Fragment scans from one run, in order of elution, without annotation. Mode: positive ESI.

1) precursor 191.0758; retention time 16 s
<pre>
118.0874 [14]
122.9236 [42]
124.9207 [11]
149.9500 [12]
174.0134 [11]
174.0961 [8]
174.1355 [8]
175.0160 [9]
191.0737 [100]
</pre>

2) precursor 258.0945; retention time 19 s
<pre>
83.0636 [2]
86.0949 [2]
114.0668 [4]
124.0337 [3]
124.0582 [2]
129.1036 [3]
130.0877 [5]
140.1089 [3]
141.1034 [2]
147.1136 [3]
167.0723 [2]
168.0748 [2]
171.1113 [3]
180.0988 [2]
184.1249 [2]
192.0688 [2]
197.1227 [3]
198.1105 [5]
202.0914 [2]
211.0027 [2]
217.0697 [12]
226.1184 [2]
232.1160 [2]
239.0739 [2]
239.1115 [2]
240.0601 [2]
256.1133 [2]
258.0949 [100]
</pre>

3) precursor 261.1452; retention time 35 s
<pre>
81.0379 [18]
84.0828 [26]
86.0968 [100]
101.0753 [16]
102.0560 [32]
114.0655 [31]
130.0894 [26]
136.0512 [19]
139.0887 [17]
143.0841 [20]
143.1164 [43]
148.0599 [52]
170.0098 [16]
171.1152 [39]
172.0861 [15]
182.1194 [25]
185.0897 [15]
185.1272 [18]
189.1290 [20]
200.1292 [17]
214.1444 [15]
218.0510 [14]
237.0742 [14]
242.1489 [55]
243.1117 [30]
243.1329 [28]
246.1264 [15]
259.1396 [15]
</pre>

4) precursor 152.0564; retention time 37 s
<pre>
75.0634 [3]
105.0875 [4]
126.0559 [4]
131.9797 [5]
135.0319 [7]
136.0396 [4]
136.0719 [3]
152.0582 [100]
</pre>

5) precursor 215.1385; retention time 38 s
<pre>
84.0768 [26]
90.0583 [13]
95.0833 [14]
101.0740 [11]
109.0266 [20]
116.0736 [27]
120.0809 [9]
121.0640 [9]
123.0851 [11]
133.0287 [11]
150.1006 [15]
157.1156 [18]
157.9869 [14]
158.1058 [11]
164.0664 [16]
170.0890 [9]
171.1250 [12]
172.9732 [10]
173.0854 [9]
173.1232 [14]
187.0316 [12]
190.9887 [14]
196.1064 [9]
198.0783 [22]
199.1433 [18]
201.1310 [24]
204.1195 [15]
215.1420 [100]
</pre>

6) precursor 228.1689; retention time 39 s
<pre>
86.0453 [10]
86.0998 [14]
99.0904 [9]
130.0838 [15]
133.0341 [12]
141.0996 [12]
155.0821 [12]
156.0535 [15]
163.0959 [10]
166.0511 [20]
173.1226 [19]
182.0789 [14]
182.1169 [12]
184.0325 [10]
184.1549 [12]
185.0978 [18]
189.0991 [12]
192.0765 [13]
197.1328 [19]
209.0890 [20]
211.0696 [8]
211.1409 [32]
212.1020 [12]
213.0047 [8]
214.9439 [7]
215.0915 [22]
216.9777 [11]
228.1693 [100]
</pre>

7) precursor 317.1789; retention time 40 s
<pre>
86.1016 [49]
113.0709 [38]
114.0183 [37]
118.0790 [38]
145.0853 [100]
155.1160 [43]
163.0015 [36]
166.0857 [66]
171.1153 [38]
183.1185 [50]
189.1233 [36]
197.1320 [48]
200.0436 [41]
201.1248 [63]
204.1416 [40]
219.1093 [34]
229.1169 [54]
238.1257 [44]
249.0349 [36]
251.9090 [34]
256.9845 [44]
261.1250 [91]
278.2314 [53]
289.0091 [41]
291.1747 [36]
299.1272 [39]
309.1906 [36]
315.1803 [90]
</pre>

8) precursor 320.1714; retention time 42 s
<pre>
86.0956 [5]
112.0826 [5]
127.0489 [7]
127.1176 [5]
128.0160 [5]
139.0345 [5]
140.0214 [5]
147.1139 [4]
150.0551 [5]
155.0752 [4]
161.0318 [8]
166.0909 [7]
185.1286 [4]
185.1695 [6]
188.1072 [7]
210.0441 [4]
216.0967 [5]
219.0160 [6]
229.1223 [6]
233.1281 [18]
261.1240 [43]
275.0850 [5]
275.1318 [5]
300.1584 [7]
301.1491 [5]
318.1595 [9]
318.1830 [12]
320.1723 [100]
</pre>

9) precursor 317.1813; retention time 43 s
<pre>
86.0250 [15]
86.0954 [16]
112.9960 [15]
114.0658 [24]
149.0636 [28]
150.0614 [18]
166.0830 [18]
170.0095 [16]
173.1298 [19]
185.1751 [31]
201.1214 [18]
202.0417 [17]
229.1236 [30]
233.1285 [50]
251.0499 [17]
261.1227 [100]
263.1202 [20]
276.1234 [16]
281.1090 [20]
283.1313 [18]
298.0975 [22]
299.1682 [30]
300.1149 [26]
300.1638 [25]
315.1103 [21]
315.1400 [26]
315.1759 [34]
317.1767 [16]
</pre>

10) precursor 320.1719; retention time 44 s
<pre>
86.0982 [10]
118.0876 [3]
120.9419 [3]
127.0889 [3]
140.0305 [4]
171.1125 [4]
188.1085 [4]
189.1253 [8]
201.0862 [10]
201.1221 [4]
203.1109 [3]
205.0815 [4]
216.0998 [7]
219.0971 [3]
229.1181 [8]
233.1239 [10]
237.1318 [3]
261.1243 [42]
262.1269 [4]
275.1440 [3]
291.0475 [4]
300.1579 [4]
303.1093 [4]
303.1476 [9]
312.0581 [14]
318.1328 [6]
318.1617 [12]
320.1722 [100]
</pre>

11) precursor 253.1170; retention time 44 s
<pre>
86.0763 [6]
93.0707 [5]
114.0664 [5]
120.0769 [18]
123.0475 [4]
127.0438 [4]
128.0694 [5]
131.0935 [5]
135.0919 [5]
136.0756 [15]
137.0085 [11]
137.0453 [100]
138.0639 [4]
144.0394 [4]
147.1112 [11]
165.0838 [5]
167.1163 [5]
169.1039 [6]
176.0903 [4]
182.0834 [12]
185.0455 [6]
185.1337 [4]
190.0314 [5]
195.0156 [4]
201.1166 [7]
203.0774 [5]
227.1086 [4]
253.1150 [17]
</pre>

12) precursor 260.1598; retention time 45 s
<pre>
84.0852 [16]
86.1026 [23]
88.0375 [12]
101.0671 [12]
102.0536 [15]
114.0670 [28]
117.0633 [10]
120.0816 [13]
127.0407 [11]
129.0190 [13]
132.1029 [22]
143.0731 [16]
149.0663 [11]
152.0863 [11]
168.0757 [13]
169.0443 [11]
169.1330 [10]
197.1275 [46]
197.1693 [14]
215.0014 [11]
219.8974 [12]
228.1812 [13]
231.0496 [17]
240.0497 [15]
242.1465 [51]
243.1301 [100]
248.0132 [12]
254.8021 [12]
</pre>

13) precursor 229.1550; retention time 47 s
<pre>
84.0448 [10]
84.0798 [9]
86.0955 [23]
101.1048 [23]
109.0643 [12]
113.0596 [11]
114.0630 [18]
118.0871 [18]
119.9494 [11]
126.0688 [13]
128.9465 [11]
136.1133 [14]
139.0605 [10]
140.0428 [10]
147.0934 [11]
149.0607 [16]
151.0400 [10]
153.0530 [13]
156.0820 [27]
164.0007 [10]
164.0253 [12]
179.0649 [9]
181.9502 [25]
186.9866 [14]
204.9424 [12]
211.1064 [12]
219.1067 [11]
229.1518 [100]
</pre>

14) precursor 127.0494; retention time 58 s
<pre>
84.9613 [17]
109.0265 [9]
115.0192 [7]
127.0471 [100]
</pre>

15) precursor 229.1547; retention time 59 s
<pre>
86.0978 [100]
99.0480 [9]
122.0682 [13]
126.0970 [12]
130.0854 [10]
131.1235 [12]
133.0312 [28]
138.0621 [11]
148.0714 [10]
153.9624 [10]
159.0920 [18]
168.0461 [11]
170.0595 [10]
182.0544 [9]
184.0646 [10]
184.0911 [17]
185.1381 [9]
186.0768 [9]
192.9810 [11]
198.1073 [13]
204.9665 [34]
208.1454 [9]
210.1103 [12]
212.0255 [9]
212.0840 [32]
215.9879 [10]
217.0545 [12]
229.1567 [77]
</pre>

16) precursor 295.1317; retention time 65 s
<pre>
86.0978 [9]
103.0566 [7]
119.0748 [7]
120.0799 [100]
130.0570 [10]
130.0815 [7]
131.0476 [8]
136.0746 [9]
148.0553 [7]
152.0794 [8]
154.0862 [7]
192.0991 [8]
205.0815 [7]
215.0463 [9]
217.0761 [7]
217.1423 [9]
231.0699 [7]
236.0981 [8]
237.0926 [8]
245.0953 [9]
247.0641 [9]
266.0380 [8]
280.1413 [9]
282.1389 [8]
283.0694 [7]
288.1650 [8]
293.1092 [12]
295.1302 [32]
</pre>

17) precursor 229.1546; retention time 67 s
<pre>
86.0964 [23]
113.0611 [3]
116.0030 [5]
116.0698 [19]
118.0888 [8]
128.0730 [4]
133.0311 [4]
134.0950 [4]
135.0437 [2]
145.0150 [2]
151.1057 [3]
157.1324 [5]
158.0942 [3]
171.0356 [3]
176.9725 [3]
182.0505 [2]
185.1682 [3]
186.1891 [3]
186.9559 [5]
186.9760 [3]
187.1040 [3]
194.0473 [3]
199.0721 [3]
202.0560 [3]
204.9663 [4]
205.9717 [3]
210.1296 [3]
229.1565 [100]
</pre>

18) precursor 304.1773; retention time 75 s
<pre>
86.0978 [25]
87.0559 [7]
95.0526 [9]
116.0689 [11]
127.0449 [9]
130.0872 [8]
132.0715 [9]
132.1036 [10]
136.0773 [9]
143.1215 [8]
145.0595 [10]
147.1101 [8]
157.0945 [8]
159.0947 [8]
159.1100 [7]
169.1325 [8]
173.0595 [19]
187.1054 [11]
217.1289 [8]
223.0544 [28]
240.1316 [8]
245.1262 [38]
246.1308 [8]
255.0777 [8]
285.1600 [7]
286.1388 [9]
302.1797 [8]
304.1777 [100]
</pre>

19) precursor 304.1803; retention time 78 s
<pre>
86.0983 [22]
102.0523 [9]
114.0870 [12]
120.0798 [27]
129.1024 [12]
139.0894 [10]
159.1174 [13]
164.0700 [12]
172.0648 [12]
178.1141 [9]
185.1636 [33]
187.1082 [11]
191.0955 [18]
203.1474 [12]
207.0763 [16]
213.1578 [23]
214.0883 [10]
215.1382 [13]
217.1308 [27]
218.1386 [10]
223.0539 [13]
245.1297 [59]
246.1294 [10]
286.1812 [11]
287.1473 [27]
289.1277 [9]
302.1472 [12]
304.1781 [100]
</pre>

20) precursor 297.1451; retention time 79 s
<pre>
84.0469 [11]
84.0826 [16]
126.0580 [15]
130.0888 [13]
131.0836 [8]
136.0733 [8]
152.0552 [14]
162.0982 [8]
164.0701 [10]
174.0973 [10]
179.1174 [10]
187.1051 [13]
192.0285 [14]
192.1016 [34]
194.1200 [14]
226.0700 [10]
238.0909 [9]
239.1597 [10]
254.1402 [8]
255.1379 [8]
262.0732 [10]
278.1507 [8]
279.1330 [13]
281.1411 [9]
284.7322 [9]
289.6880 [8]
295.1593 [29]
297.1436 [100]
</pre>

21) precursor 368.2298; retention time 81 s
<pre>
110.0711 [33]
120.0820 [13]
148.1197 [7]
164.1175 [12]
165.1203 [10]
169.0964 [10]
182.0762 [8]
183.0223 [8]
184.1223 [8]
185.1707 [8]
202.0859 [10]
208.0714 [11]
209.1407 [47]
215.0476 [9]
216.0217 [8]
223.1548 [10]
237.1363 [31]
238.1171 [8]
242.1063 [10]
251.1436 [12]
255.0876 [9]
308.1450 [11]
349.1198 [14]
353.1895 [10]
366.1195 [9]
366.1593 [21]
366.7102 [8]
368.2278 [100]
</pre>

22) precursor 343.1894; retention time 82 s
<pre>
86.0978 [11]
110.0724 [12]
129.1035 [9]
130.0645 [27]
130.0872 [8]
131.0619 [9]
155.0833 [26]
170.0626 [11]
172.0647 [9]
175.1255 [8]
182.0234 [9]
185.1313 [9]
187.1111 [9]
201.0825 [11]
238.1584 [9]
249.1021 [9]
266.1220 [9]
268.1164 [9]
275.0981 [17]
279.1137 [10]
282.0354 [10]
284.1393 [50]
296.1872 [13]
315.1156 [12]
333.6561 [11]
341.1345 [14]
341.2682 [10]
343.1871 [100]
</pre>

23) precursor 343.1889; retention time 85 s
<pre>
84.0769 [7]
86.0946 [11]
110.0689 [8]
130.0660 [27]
146.0604 [8]
147.1193 [6]
155.0794 [24]
163.0741 [7]
170.0565 [7]
177.1005 [8]
195.0538 [7]
201.0807 [7]
205.0478 [8]
213.1254 [8]
213.1611 [17]
215.1416 [9]
223.0789 [6]
228.1400 [7]
256.1457 [7]
278.1271 [7]
283.1568 [8]
284.1375 [26]
297.1461 [6]
305.1150 [9]
332.1307 [7]
341.1234 [10]
341.1590 [8]
343.1895 [100]
</pre>

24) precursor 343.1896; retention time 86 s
<pre>
84.0834 [16]
102.0920 [8]
128.0709 [11]
130.0875 [13]
132.1072 [11]
136.0748 [8]
138.0915 [9]
155.0830 [12]
182.1303 [8]
203.0764 [11]
228.1330 [14]
229.1150 [8]
231.0474 [8]
280.1787 [8]
283.1357 [9]
284.1366 [24]
298.1721 [9]
304.1633 [8]
324.6970 [9]
326.0865 [8]
326.1579 [16]
333.6647 [8]
337.0587 [9]
337.1810 [10]
341.1088 [14]
341.1431 [11]
341.1754 [17]
343.1867 [100]
</pre>

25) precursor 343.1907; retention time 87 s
<pre>
116.0735 [11]
129.0997 [11]
130.0651 [26]
132.0764 [11]
153.0665 [8]
155.0799 [9]
157.0772 [11]
166.0710 [8]
170.0609 [13]
173.0574 [8]
179.0911 [8]
194.9626 [8]
212.1018 [11]
216.0997 [12]
228.0893 [9]
228.1308 [8]
238.1222 [8]
249.1222 [8]
251.0794 [18]
258.0784 [8]
260.2031 [11]
284.1375 [29]
306.1740 [8]
323.1576 [10]
325.1369 [12]
326.1625 [24]
341.1290 [12]
343.1864 [100]
</pre>

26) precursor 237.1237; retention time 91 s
<pre>
86.0953 [6]
88.0422 [7]
120.0824 [54]
121.0837 [9]
125.0172 [8]
142.0082 [7]
146.0612 [6]
152.1427 [7]
155.0838 [6]
166.0614 [7]
166.0851 [100]
167.0895 [10]
169.0944 [7]
175.1169 [15]
188.0728 [10]
190.1239 [13]
191.1125 [7]
192.0687 [15]
192.1023 [7]
192.1371 [13]
193.1021 [6]
199.0208 [6]
199.1669 [7]
200.0972 [7]
205.1029 [16]
218.0312 [6]
222.0733 [9]
237.1249 [79]
</pre>

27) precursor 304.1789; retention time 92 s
<pre>
86.0977 [13]
120.0846 [3]
146.0826 [3]
147.1151 [5]
159.1107 [8]
163.0294 [3]
173.0602 [3]
173.0931 [12]
175.0834 [5]
181.0362 [4]
185.1620 [13]
186.1679 [6]
187.1055 [13]
189.1202 [4]
200.1071 [13]
213.1585 [9]
214.1615 [5]
217.1334 [18]
233.1501 [4]
245.1297 [62]
246.1344 [13]
259.1666 [6]
286.1691 [5]
287.1266 [4]
287.1525 [6]
302.1719 [7]
302.2086 [7]
304.1777 [100]
</pre>

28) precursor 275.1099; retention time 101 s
<pre>
86.0962 [9]
87.1017 [4]
114.0657 [3]
116.0736 [3]
120.0813 [6]
129.1044 [8]
130.0659 [4]
130.0924 [4]
132.0804 [4]
146.0590 [4]
147.1126 [6]
156.1016 [5]
159.1141 [4]
175.1146 [9]
186.0944 [3]
188.0699 [4]
203.1225 [4]
214.0788 [4]
217.1039 [6]
229.1608 [5]
238.0987 [3]
246.1962 [4]
250.9370 [4]
256.1864 [6]
261.7983 [4]
266.1650 [3]
269.1438 [4]
275.1094 [100]
</pre>

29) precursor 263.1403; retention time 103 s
<pre>
75.0240 [5]
82.0565 [5]
84.0835 [10]
86.0971 [33]
120.0759 [14]
128.0724 [9]
129.1024 [9]
130.0598 [5]
130.0890 [7]
136.0742 [8]
145.0644 [8]
147.0465 [5]
147.1104 [10]
150.0605 [10]
173.0857 [6]
188.0721 [9]
200.0686 [6]
203.0616 [5]
208.0806 [5]
217.1391 [6]
218.1338 [8]
219.0825 [5]
234.1645 [6]
244.1263 [5]
244.1651 [11]
246.1194 [8]
249.1590 [7]
263.1385 [100]
</pre>

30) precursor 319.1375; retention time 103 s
<pre>
84.0442 [5]
86.0975 [17]
88.0408 [5]
120.0812 [12]
129.1054 [5]
132.0990 [10]
136.0750 [16]
141.1033 [9]
146.0614 [6]
147.1123 [6]
171.1138 [6]
173.1272 [16]
186.1297 [5]
196.0837 [7]
197.1099 [6]
201.1201 [15]
203.0831 [9]
222.0853 [6]
244.1096 [7]
245.1319 [6]
258.1492 [6]
261.1276 [13]
275.1357 [5]
288.1329 [5]
312.1337 [6]
317.1609 [17]
317.1845 [14]
319.1356 [100]
</pre>

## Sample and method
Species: Mus musculus
Mass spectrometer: maXis
Study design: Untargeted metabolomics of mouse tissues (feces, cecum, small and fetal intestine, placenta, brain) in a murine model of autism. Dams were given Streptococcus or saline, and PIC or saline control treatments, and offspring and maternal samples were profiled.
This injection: material: cecum; treatment: saline control
Project: CalTech murine model autism study
Keywords: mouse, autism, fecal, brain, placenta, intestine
